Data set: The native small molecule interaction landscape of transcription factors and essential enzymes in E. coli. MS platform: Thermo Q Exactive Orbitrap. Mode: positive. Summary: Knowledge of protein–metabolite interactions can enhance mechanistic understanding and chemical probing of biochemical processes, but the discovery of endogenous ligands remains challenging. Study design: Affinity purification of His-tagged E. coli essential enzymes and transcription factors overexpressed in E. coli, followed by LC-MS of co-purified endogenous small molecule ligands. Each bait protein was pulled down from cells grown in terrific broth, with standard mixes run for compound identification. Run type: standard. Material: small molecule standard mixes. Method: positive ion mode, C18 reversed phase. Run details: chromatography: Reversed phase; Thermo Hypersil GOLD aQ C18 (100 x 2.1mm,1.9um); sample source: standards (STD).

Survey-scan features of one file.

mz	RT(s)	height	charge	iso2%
240.980	81	1.6e5	-	-
302.928	81	1.5e5	-	-
354.884	81	1.3e5	-	-
324.959	81	1.3e5	-	-
229.029	81	1.2e5	-	-
353.939	81	1.1e5	-	-
257.982	81	1.1e5	-	-
338.965	81	1.0e5	-	-
364.929	81	1.0e5	-	-
229.003	81	9.9e4	-	-
363.924	81	9.6e4	-	-
360.943	81	9.1e4	-	-
330.902	81	8.8e4	-	-
226.964	81	8.6e4	-	-
244.978	81	8.6e4	-	-
346.965	81	8.5e4	-	-
304.926	81	8.0e4	-	-
432.898	81	7.8e4	-	-
390.906	81	7.8e4	-	-
304.978	81	7.8e4	-	-
426.910	81	7.7e4	-	-
253.002	81	7.6e4	-	-
342.979	81	6.8e4	-	-
392.915	81	6.7e4	-	-
306.948	81	5.9e4	-	-
342.927	81	5.9e4	-	-
271.998	81	5.6e4	-	-
442.858	81	5.5e4	-	-
155.034	81	5.3e4	-	-
256.996	81	5.2e4	-	-
400.934	81	5.1e4	-	-
370.937	81	5.0e4	-	-
406.873	81	5.0e4	-	-
307.006	81	4.7e4	-	-
300.983	81	4.7e4	-	-
442.921	81	4.2e4	-	-
203.881	81	4.1e4	-	-
326.952	81	4.1e4	-	-
332.899	81	4.0e4	-	-
206.958	81	3.7e4	-	-
298.987	81	3.4e4	-	-
439.844	81	3.4e4	-	-
510.820	82	8.0e4	-	-
263.866	85	2.5e4	-	-
295.874	85	2.4e4	-	-
316.856	87	3.1e4	-	-
341.901	87	2.7e4	-	-
185.042	87	2.5e4	-	-
366.895	87	2.5e4	-	-
212.964	87	2.4e4	-	-
496.713	88	8.2e4	-	-
194.118	88	7.3e4	-	-
217.954	88	6.4e4	-	-
317.973	88	5.9e4	-	-
212.050	88	5.9e4	-	-
303.958	88	5.8e4	-	-
299.963	88	5.4e4	-	-
416.258	88	5.2e4	-	-
183.912	88	5.1e4	-	-
531.800	88	4.7e4	-	-
158.954	88	3.7e4	-	-
226.066	88	3.3e4	-	-
318.906	88	3.2e4	-	-
204.016	88	3.0e4	-	-
188.906	88	2.7e4	-	-
486.801	88	2.5e4	-	-
471.797	88	2.3e4	-	-
336.875	88	2.3e4	-	-
348.804	88	2.2e4	-	-
228.946	88	2.0e4	-	-
368.891	89	2.9e5	-	-
217.032	89	9.3e4	-	-
373.921	89	5.2e4	-	-
222.034	89	4.2e4	-	-
323.880	89	3.7e4	-	-
406.793	89	3.6e4	-	-
240.045	89	2.8e4	-	-
404.793	89	2.8e4	-	-
353.905	89	2.6e4	-	-
286.959	89	2.6e4	-	-
482.833	89	2.5e4	-	-
166.967	89	2.3e4	-	-
340.133	90	9.5e4	-	-
239.946	90	3.4e4	-	-
406.809	90	2.8e4	-	-
355.871	90	2.7e4	-	-
178.893	90	2.6e4	-	-
315.913	90	2.5e4	-	-
511.787	90	2.4e4	-	-
319.793	90	2.4e4	-	-
284.906	90	2.3e4	-	-
312.861	90	2.2e4	-	-
323.106	91	1.4e5	-	-
337.957	91	4.8e4	-	-
265.997	91	3.1e4	-	-
260.878	91	2.7e4	-	-
256.899	91	2.4e4	-	-
457.848	91	2.3e4	-	-
383.188	91	2.3e4	-	-
220.022	92	1.9e5	-	-
377.903	92	1.9e5	1	-
248.017	92	1.0e5	-	-
365.953	92	8.6e4	-	-
205.994	92	8.5e4	-	-
219.973	92	8.4e4	-	-
309.987	92	6.0e4	-	-
249.984	92	5.3e4	-	-
173.985	92	4.3e4	-	-
395.914	92	3.8e4	-	-
186.936	92	3.4e4	-	-
187.983	92	3.1e4	-	-
366.808	92	2.6e4	-	-
284.884	94	7.2e4	-	-
431.878	94	4.3e4	-	-
354.848	94	3.4e4	-	-
224.899	94	3.3e4	-	-
236.001	94	3.2e4	-	-
195.027	94	2.4e4	-	-
307.914	94	2.2e4	-	-
211.907	94	2.1e4	-	-
392.862	95	4.0e4	-	-
241.954	95	4.0e4	-	-
248.879	95	3.7e4	-	-
302.820	95	2.5e4	-	-
287.139	96	8.2e4	-	-
195.896	96	2.6e4	-	-
185.039	97	6.4e4	-	-
327.897	97	5.1e4	-	-
314.848	97	3.0e4	-	-
175.989	97	2.4e4	-	-
346.915	98	2.6e5	-	-
300.909	98	2.5e5	-	-
189.034	98	2.2e5	-	-
334.964	98	1.7e5	-	-
221.060	98	1.5e5	-	-
203.000	98	1.5e5	-	-
244.995	98	1.5e5	-	-
278.975	98	1.4e5	-	-
388.885	98	1.4e5	-	-
378.923	98	1.3e5	-	-
156.995	98	1.3e5	-	-
400.962	98	1.2e5	-	-
199.018	98	1.2e5	-	-
228.980	98	1.2e5	-	-
200.985	98	1.2e5	-	-
231.016	98	1.1e5	-	-
267.011	98	1.1e5	-	-
175.005	98	9.9e4	-	-
302.948	98	9.7e4	-	-
203.050	98	9.6e4	-	-
185.012	98	9.2e4	-	-
236.961	98	8.8e4	-	-
267.048	98	8.3e4	-	-
263.027	98	7.3e4	-	-
417.838	98	7.1e4	-	-
173.039	98	7.1e4	-	-
261.006	98	6.6e4	-	-
338.941	98	6.4e4	-	-
295.043	98	6.4e4	-	-
274.014	98	5.4e4	-	-
261.042	98	5.1e4	-	-
366.936	98	5.0e4	-	-
171.023	98	3.3e4	-	-
290.889	98	2.6e4	-	-
235.040	99	2.9e5	-	-
232.003	99	2.6e5	-	-
336.931	99	2.5e5	-	-
217.000	99	1.5e5	-	-
259.999	99	1.3e5	-	-
349.939	99	1.3e5	-	-
406.894	99	1.1e5	-	-
292.990	99	1.0e5	-	-
237.006	99	9.9e4	-	-
184.990	99	8.0e4	-	-
250.014	99	7.7e4	-	-
418.845	99	7.1e4	-	-
364.926	99	6.8e4	-	-
246.019	99	6.7e4	-	-
320.985	99	6.5e4	-	-
332.936	99	6.5e4	-	-
221.034	99	4.4e4	-	-
394.944	99	4.3e4	-	-
225.132	99	2.6e4	-	-
239.943	100	2.3e4	-	-
322.881	102	1.2e5	-	-
267.269	102	2.2e4	-	-
431.877	102	2.1e4	-	-
420.809	102	1.9e4	-	-
235.049	103	2.7e4	-	-
209.883	103	2.6e4	-	-
355.871	103	2.2e4	-	-
459.177	104	4.2e4	-	-
215.902	104	3.8e4	-	-
178.893	104	2.4e4	-	-
442.743	104	2.4e4	-	-
231.040	104	2.3e4	-	-
323.106	105	2.0e5	-	-
340.133	105	1.4e5	-	-
256.899	105	2.6e4	-	-
227.975	105	2.4e4	-	-
